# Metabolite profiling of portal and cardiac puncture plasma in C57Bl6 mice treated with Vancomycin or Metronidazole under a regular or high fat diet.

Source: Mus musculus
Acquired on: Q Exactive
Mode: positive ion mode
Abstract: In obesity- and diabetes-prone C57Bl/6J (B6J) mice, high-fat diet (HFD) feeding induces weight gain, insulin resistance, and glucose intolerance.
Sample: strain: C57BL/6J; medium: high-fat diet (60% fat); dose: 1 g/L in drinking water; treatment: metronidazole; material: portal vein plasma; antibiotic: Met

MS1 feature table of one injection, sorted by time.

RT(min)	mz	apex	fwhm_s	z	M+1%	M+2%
1.93	80.759	1.9e5	1	-	-	-
1.93	76.272	2.9e6	2	-	-	-
1.93	214.179	2.7e6	2	1	11	-
1.93	389.151	1.9e6	2	1	18	26
1.93	668.454	1.7e6	3	1	34	12
1.93	76.271	1.6e6	2	-	-	-
1.93	755.553	1.6e6	2	1	59	19
1.93	253.118	1.5e6	2	-	-	-
1.93	226.179	1.3e6	3	1	17	-
1.93	361.137	1.2e6	2	1	26	-
1.93	220.117	1.1e6	2	-	-	-
1.93	76.384	1.0e6	2	-	-	-
1.93	424.360	1.0e6	2	1	22	-
1.93	198.075	9.6e5	2	-	-	-
1.93	402.085	9.0e5	2	-	-	-
1.93	784.659	8.6e5	2	1	64	-
1.93	263.147	8.3e5	2	-	-	-
1.93	708.445	8.3e5	2	-	-	-
1.93	424.303	7.3e5	2	1	30	-
1.93	438.376	6.6e5	2	1	34	-
1.93	280.173	5.7e5	3	-	-	-
1.93	462.264	5.7e5	2	-	-	-
1.93	359.121	5.2e5	2	-	-	-
1.93	783.584	5.0e5	2	-	-	-
1.93	377.168	4.9e5	2	-	-	-
1.93	76.382	4.8e5	2	-	-	-
1.93	152.070	4.5e5	4	-	-	-
1.93	559.170	4.5e5	2	-	-	-
1.93	363.308	4.5e5	2	-	-	-
1.93	205.106	4.3e5	1	-	-	-
1.93	345.142	4.2e5	2	-	-	-
1.93	468.386	4.2e5	2	-	-	-
1.93	782.642	4.2e5	2	-	-	-
1.93	306.188	3.5e5	2	-	-	-
1.93	342.064	3.5e5	2	-	-	-
1.93	496.418	3.0e5	2	-	-	-
1.93	766.556	2.9e5	2	-	-	-
1.93	370.059	2.8e5	1	-	-	-
1.93	405.126	2.8e5	2	-	-	-
1.93	132.101	2.7e5	9	-	-	-
1.93	540.231	2.6e5	4	-	-	-
1.93	466.407	2.6e5	2	-	-	-
1.93	175.086	2.6e5	2	-	-	-
1.93	216.158	2.5e5	3	-	-	-
1.93	219.158	2.4e5	2	-	-	-
1.93	417.182	2.4e5	3	-	-	-
1.93	197.153	2.3e5	2	-	-	-
1.93	313.116	2.3e5	3	-	-	-
1.93	371.121	2.2e5	3	-	-	-
1.93	391.339	2.2e5	2	-	-	-
1.93	178.085	2.2e5	3	-	-	-
1.93	235.152	2.1e5	2	-	-	-
1.93	111.080	2.1e5	2	-	-	-
1.93	363.152	2.1e5	3	-	-	-
1.93	348.272	2.0e5	2	-	-	-
1.93	512.236	1.9e5	2	-	-	-
1.93	249.132	1.9e5	3	-	-	-
1.93	543.372	1.8e5	2	-	-	-
1.93	682.555	1.8e5	2	-	-	-
1.93	377.131	1.8e5	4	-	-	-
1.93	331.126	1.7e5	5	-	-	-
1.94	333.142	2.3e6	2	1	21	-
1.94	163.132	2.0e6	5	-	-	-
1.94	244.189	1.5e6	2	1	14	-
1.94	426.318	1.4e6	3	1	27	-
1.94	181.025	5.5e5	3	-	-	-
1.94	193.158	5.4e5	2	-	-	-
1.94	198.051	4.4e5	3	-	-	-
1.94	511.346	3.7e5	2	-	-	-
1.94	209.152	3.5e5	3	-	-	-
1.94	223.987	3.4e5	15	-	-	-
1.94	171.614	3.4e5	2	-	-	-
1.94	203.080	3.3e5	2	-	-	-
1.94	154.085	3.2e5	3	-	-	-
1.94	160.075	3.0e5	2	-	-	-
1.94	183.077	2.7e5	1	-	-	-
1.94	319.126	2.6e5	1	-	-	-
1.94	353.229	2.6e5	2	-	-	-
1.94	328.318	2.6e5	2	-	-	-
1.94	173.116	8.9e5	5	-	-	-
1.94	211.168	7.4e5	2	-	-	-
1.94	287.194	7.3e5	2	1	12	-
1.94	391.281	6.8e5	3	1	26	-
1.94	373.271	5.1e5	3	-	-	-
1.94	258.058	4.8e5	3	-	-	-
1.94	172.169	4.3e5	3	-	-	-
1.94	682.281	3.4e5	2	1	43	-
1.94	531.307	3.2e5	2	-	-	-
1.94	216.195	3.0e5	3	-	-	-
1.94	190.143	3.0e5	3	-	-	-
1.94	212.163	2.8e5	2	-	-	-
1.94	150.091	2.6e5	2	-	-	-
1.94	256.189	2.6e5	3	-	-	-
1.94	200.163	2.5e5	2	-	-	-
1.94	128.045	2.3e5	1	-	-	-
1.94	300.287	2.3e5	2	-	-	-
1.94	355.260	2.2e5	2	-	-	-
1.94	115.075	2.0e5	3	-	-	-
1.94	198.148	1.9e5	3	-	-	-
1.94	107.070	1.9e5	3	-	-	-
1.94	353.245	1.8e5	2	-	-	-
1.94	183.137	1.8e5	3	-	-	-
1.95	246.058	9.1e5	2	-	-	-
1.95	71.085	7.5e5	3	-	-	-
1.95	232.042	4.1e5	2	-	-	-
1.95	167.106	5.2e5	9	-	-	-
1.95	141.000	4.3e5	8	-	-	-
1.95	131.106	3.0e5	5	-	-	-
1.95	164.135	2.4e5	2	-	-	-
1.95	279.230	2.0e5	3	-	-	-
1.95	84.080	1.8e5	3	-	-	-
1.95	288.215	3.6e5	3	-	-	-
1.95	347.219	3.5e5	3	-	-	-
1.95	172.132	3.4e5	4	-	-	-
1.95	262.178	3.2e5	5	-	-	-
1.95	344.225	2.8e5	13	-	-	-
1.95	111.020	2.4e5	4	-	-	-
1.95	728.163	2.3e5	3	-	-	-
1.95	130.158	1.9e5	7	-	-	-
1.95	247.053	1.8e5	3	-	-	-
1.95	73.064	1.7e5	5	-	-	-
1.96	83.060	8.5e5	4	-	-	-
1.96	304.297	4.5e5	5	1	30	-
1.96	131.533	3.3e5	4	-	-	-
1.96	261.131	2.6e5	5	-	-	-
1.96	274.199	3.0e5	5	-	-	-
1.96	224.184	2.7e5	5	-	-	-
1.97	158.026	1.4e6	5	-	-	-
1.97	682.121	6.5e5	3	1	68	31
1.97	269.184	6.3e5	6	1	16	-
1.97	332.328	3.0e5	5	1	26	-
1.97	89.059	2.6e5	14	-	-	-
1.97	208.161	2.3e5	4	-	-	-
1.97	287.213	2.0e5	3	-	-	-
1.97	240.151	1.8e5	11	-	-	-
1.97	131.117	3.1e5	4	-	-	-
1.97	105.090	3.1e5	4	-	-	-
1.98	74.096	1.3e6	2	-	-	-
1.98	283.173	4.1e5	11	-	-	-
1.98	219.021	3.2e5	4	-	-	-
1.98	157.043	2.1e5	4	-	-	-
1.98	207.158	1.8e6	5	-	-	-
1.98	244.062	9.3e5	4	1	11	-
1.98	190.085	8.4e5	5	1	13	-
1.98	130.049	2.9e5	5	-	-	-
1.98	232.068	2.3e5	6	-	-	-
1.99	286.210	9.3e5	5	-	-	-
1.99	87.080	4.0e5	4	-	-	-
1.99	461.855	1.9e5	4	-	-	-
1.99	140.106	4.3e5	11	-	-	-
1.99	196.125	2.8e5	21	-	-	-
1.99	217.055	2.9e5	10	-	-	-
1.99	206.065	2.6e5	4	-	-	-
1.99	250.054	2.2e5	5	-	-	-
1.99	463.853	2.1e5	3	-	-	-
2.00	274.076	7.5e5	7	1	10	-
2.00	133.085	1.7e5	15	-	-	-
2.00	300.199	5.8e5	17	-	-	-
2.00	179.039	3.7e5	9	-	-	-
2.00	174.050	2.9e5	11	-	-	-
2.01	285.045	4.0e5	9	-	-	-
2.01	177.042	3.7e5	9	-	-	-
2.01	450.045	2.2e5	8	-	-	-
2.01	503.048	2.2e5	7	-	-	-
2.01	123.080	2.0e6	6	-	-	-
2.01	713.060	1.4e6	9	1	11	82
2.01	711.063	1.1e6	9	1	11	-
2.01	340.045	9.2e5	9	-	-	-
2.01	446.051	8.3e5	9	-	-	-
2.01	499.054	6.4e5	9	-	-	-
2.01	709.066	5.6e5	9	-	-	-
2.01	448.048	5.1e5	9	-	-	-
2.01	501.051	4.4e5	9	-	-	-
2.01	497.057	4.1e5	8	-	-	-
2.01	393.048	3.4e5	6	-	-	-
2.01	283.048	2.7e5	10	-	-	-
2.02	338.047	1.2e6	10	-	-	-
2.02	444.054	7.2e5	9	-	-	-
2.02	336.050	6.3e5	10	-	-	-
2.02	717.055	5.9e5	9	1	8	46
2.02	287.042	2.9e5	8	-	-	-
2.02	391.051	2.9e5	9	-	-	-
2.03	342.042	4.2e5	8	-	-	-
2.03	442.057	2.7e5	8	-	-	-
2.03	232.153	1.1e6	8	1	13	-
2.03	102.127	8.0e5	9	-	-	-
2.03	256.174	5.3e5	19	-	-	-
2.04	143.153	1.8e5	12	-	-	-
2.05	460.266	3.1e5	12	-	-	-
2.07	171.185	2.3e5	15	-	-	-
2.07	184.985	1.9e5	12	-	-	-
2.08	86.096	2.9e5	7	-	-	-
2.08	85.039	2.3e5	19	-	-	-
2.08	478.194	1.7e5	8	-	-	-
2.10	130.060	5.1e5	19	-	-	-
2.11	369.349	1.2e6	17	1	28	-
2.20	624.442	2.5e5	6	1	39	-
2.23	225.998	9.3e5	6	1	10	-
2.23	289.162	2.1e5	9	-	-	-
2.24	271.152	5.5e5	6	-	-	-
2.25	333.188	4.7e5	6	1	19	-
2.25	112.075	2.2e5	11	-	-	-
2.26	146.979	2.9e5	1	-	-	-
2.27	371.121	3.7e5	5	-	-	-
2.28	336.235	3.9e5	5	1	20	-
2.28	417.182	1.8e5	13	-	-	-
2.29	389.151	3.2e5	5	1	23	-
2.29	372.125	1.8e6	6	1	18	3
2.29	255.157	1.5e6	5	1	16	-
2.29	291.178	1.5e6	4	1	16	-
2.29	313.160	4.7e5	4	1	15	-
2.29	253.118	4.0e5	5	-	-	-
2.30	380.334	5.1e5	3	1	24	-
2.30	248.147	4.2e5	5	1	15	-
2.30	144.981	2.3e5	1	-	-	-
2.30	205.106	4.4e5	3	-	-	-
2.30	173.080	3.1e5	3	-	-	-
2.30	277.162	2.5e5	2	-	-	-
2.31	151.074	2.0e6	3	1	9	-
2.31	123.080	1.7e6	3	1	9	-
2.31	256.225	7.8e5	2	1	19	-
2.31	315.131	5.8e5	3	1	16	-
2.31	373.137	3.3e5	2	1	28	-
2.31	170.088	3.2e5	3	-	-	-
2.31	150.090	3.0e5	2	-	-	-
2.31	344.093	2.1e5	2	-	-	-
2.31	391.147	2.1e5	5	-	-	-
2.31	274.090	1.8e5	3	-	-	-
2.31	173.116	1.7e6	2	1	9	-
2.31	243.121	1.2e6	3	1	14	-
2.31	241.142	6.7e5	3	1	18	-
2.31	137.095	4.0e5	4	-	-	-
2.31	261.131	3.7e5	3	-	-	-
2.31	190.143	3.6e5	2	-	-	-
2.31	225.111	3.1e5	3	-	-	-
2.31	386.140	2.6e5	2	-	-	-
2.31	258.204	2.6e5	2	-	-	-
2.31	172.169	2.3e5	2	-	-	-
2.31	254.210	1.9e5	2	-	-	-
2.32	211.168	1.6e6	2	1	16	-
2.32	273.251	1.3e6	2	1	20	-
2.32	193.158	1.2e6	2	1	13	-
2.32	155.106	1.1e6	2	1	10	-
2.32	141.090	8.0e5	5	-	-	-
2.32	175.147	6.1e5	2	1	14	-
2.32	285.128	3.6e5	3	-	-	-
2.32	105.090	3.5e5	3	-	-	-
2.32	179.142	3.4e5	2	-	-	-
2.32	540.231	3.3e5	2	1	31	-
2.32	250.176	3.3e5	2	-	-	-
2.32	95.085	2.9e5	2	-	-	-
2.32	152.070	2.8e5	3	-	-	-
2.32	109.101	2.5e5	2	-	-	-
2.32	154.085	2.2e5	3	-	-	-
2.32	326.303	1.9e5	2	-	-	-
2.32	496.205	1.9e5	2	1	29	-
2.32	328.318	1.9e5	2	-	-	-
2.32	363.217	1.8e5	11	-	-	-
2.32	195.075	1.8e5	8	-	-	-
2.32	263.147	8.4e5	3	1	16	-
2.32	166.085	6.4e5	2	-	-	-
2.32	197.152	5.0e5	2	-	-	-
2.32	559.170	3.5e5	2	1	32	-
2.32	211.132	3.5e5	3	-	-	-
2.32	174.054	3.4e5	2	-	-	-
2.32	191.127	3.1e5	2	-	-	-
2.32	259.236	3.1e5	2	-	-	-
2.32	466.407	2.8e5	2	-	-	-
2.32	300.287	2.3e5	2	-	-	-
2.32	386.225	2.3e5	2	-	-	-
2.32	161.131	2.2e5	2	-	-	-
2.32	240.194	2.0e5	2	-	-	-
2.32	116.106	1.9e5	2	-	-	-
2.32	278.158	1.8e5	4	-	-	-
2.33	153.090	1.3e6	2	1	11	-
2.33	246.058	8.6e5	2	1	11	-
2.33	224.184	7.6e5	3	1	11	-
2.33	452.391	7.3e5	2	1	25	-
2.33	438.376	5.7e5	3	1	27	-
2.33	131.106	5.0e5	2	-	-	-
2.33	87.080	4.2e5	2	-	-	-
2.33	217.161	3.6e5	3	-	-	-
2.33	177.090	2.9e5	6	-	-	-
2.33	346.145	2.8e5	2	-	-	-
2.33	73.064	2.6e5	2	-	-	-
2.33	218.152	2.2e5	2	-	-	-
2.33	200.163	8.1e5	2	1	15	-
2.33	377.168	5.9e5	2	1	20	-
2.33	232.068	3.9e5	4	-	-	-
2.33	253.052	3.4e5	3	-	-	-
2.33	308.204	3.1e5	5	-	-	-
2.33	279.091	2.8e5	2	-	-	-
2.33	203.080	2.3e5	2	-	-	-
2.33	252.215	2.3e5	2	-	-	-
2.33	224.090	2.3e5	3	-	-	-
2.33	287.084	2.0e5	2	-	-	-
2.33	184.096	1.8e5	3	-	-	-
2.33	377.131	1.8e5	4	-	-	-
2.33	212.163	6.1e5	3	1	16	-
2.33	230.173	5.3e5	3	1	16	-
2.33	159.101	4.2e5	3	-	-	-
2.33	425.363	2.4e5	3	-	-	-
2.33	289.246	2.0e5	2	-	-	-
2.34	370.059	2.0e5	3	-	-	-
2.35	157.043	2.3e5	4	-	-	-
2.35	210.111	1.9e5	5	-	-	-
2.35	424.360	8.9e5	4	-	-	-
2.35	244.225	3.3e5	2	-	-	-
2.35	276.128	1.8e5	3	-	-	-
2.36	274.076	1.3e6	7	1	9	-
2.36	139.075	6.0e5	4	1	10	-
2.36	342.064	5.4e5	4	1	19	-
2.36	186.148	4.7e5	5	1	12	-
2.37	198.148	4.6e5	4	-	-	-
2.37	203.076	4.3e5	8	-	-	-
2.37	191.106	3.9e5	3	1	13	-
2.37	424.303	6.6e5	5	1	28	-
2.37	242.210	6.0e5	6	1	17	-
2.37	217.055	5.0e5	9	-	-	-
2.37	389.266	2.1e5	6	-	-	-
2.38	173.070	1.2e6	3	-	-	-
2.38	216.158	5.8e5	6	-	-	-
2.38	174.050	4.8e5	9	1	15	-
2.38	302.230	3.3e5	6	-	-	-
2.39	361.136	1.5e6	7	1	19	-
2.39	172.132	2.0e6	2	-	-	-
2.39	149.026	7.7e5	7	-	-	-
2.40	144.981	2.1e5	1	-	-	-
2.42	171.148	1.2e6	6	1	9	-
2.42	219.021	4.9e5	4	1	10	-
2.42	286.210	4.4e5	21	-	-	-
2.42	370.352	2.3e5	30	-	-	-
2.43	189.086	1.9e5	10	-	-	-
2.43	288.214	6.8e5	5	-	-	-
2.43	184.132	4.0e5	6	1	10	-
2.44	223.987	3.7e5	62	-	-	-
2.44	202.143	3.5e5	15	-	-	-
2.44	212.090	2.5e5	14	-	-	-
2.44	190.085	9.1e5	5	1	13	-
2.45	137.070	3.6e5	5	-	-	-
2.46	683.127	1.9e5	7	-	-	-
2.46	426.318	1.7e6	7	1	27	-
2.46	355.260	2.7e5	7	1	30	-
2.46	391.281	1.2e6	9	-	-	-
2.46	373.271	7.4e5	8	1	29	-
2.46	682.121	2.2e5	8	-	-	-
2.48	173.164	1.7e5	5	-	-	-
2.49	288.198	1.8e6	17	-	-	-
2.49	216.194	1.3e6	6	1	14	-
2.49	392.285	3.3e5	8	-	-	-
2.49	244.116	2.6e5	14	-	-	-
2.50	189.069	1.2e6	10	-	-	-
2.50	170.117	8.7e5	11	1	11	-
2.50	144.981	2.2e5	1	-	-	-
2.50	274.199	6.4e5	8	-	-	-
2.50	128.106	4.1e5	8	1	8	-
2.51	258.095	4.2e5	16	1	15	-
2.51	158.117	3.1e5	11	-	-	-
2.52	269.184	5.7e5	23	-	-	-
2.53	258.058	2.7e6	7	1	12	5
2.53	123.054	2.6e5	8	-	-	-
2.53	86.096	5.7e5	10	-	-	-
2.54	174.086	2.7e5	11	-	-	-
2.54	260.111	2.0e5	21	-	-	-
2.55	171.075	9.2e5	15	-	-	-
2.55	242.173	2.8e5	11	-	-	-
2.55	235.168	2.8e5	15	-	-	-
2.55	200.091	2.5e5	21	-	-	-
2.56	165.057	2.5e5	12	-	-	-
2.57	461.855	2.2e5	9	-	-	-
2.57	128.106	3.8e5	2	-	-	-
2.57	144.981	2.7e5	1	-	-	-
2.58	86.096	5.3e5	2	-	-	-
2.58	114.029	1.7e5	13	-	-	-
2.59	463.853	2.1e5	13	-	-	-
2.60	251.183	3.1e5	13	-	-	-
2.60	295.045	1.8e5	19	-	-	-
2.60	332.252	9.4e5	18	-	-	-
2.60	86.096	4.9e5	1	-	-	-
2.60	709.066	3.2e5	52	-	-	-
2.60	285.045	2.2e5	54	-	-	-
2.60	289.200	2.2e5	15	-	-	-
2.61	177.090	8.9e5	8	-	-	-
2.61	496.418	2.0e5	11	1	32	-
2.61	391.147	1.8e5	16	-	-	-
2.62	156.101	1.7e6	17	1	11	-
2.62	158.091	7.1e5	11	-	-	-
2.62	444.054	3.7e5	53	-	-	-
2.62	144.981	3.1e5	1	-	-	-
2.62	319.126	2.6e5	15	-	-	-
2.62	288.079	2.0e5	7	-	-	-
2.62	82.052	1.8e5	2	-	-	-
2.62	247.053	8.4e5	9	-	-	-
2.62	338.047	6.0e5	55	-	-	-
2.62	711.063	5.8e5	54	-	-	-
2.62	86.096	5.3e5	2	-	-	-
2.62	128.106	5.3e5	7	-	-	-
2.62	135.080	4.3e5	14	-	-	-
2.62	165.075	3.3e5	15	-	-	-
2.62	228.158	2.5e5	13	-	-	-
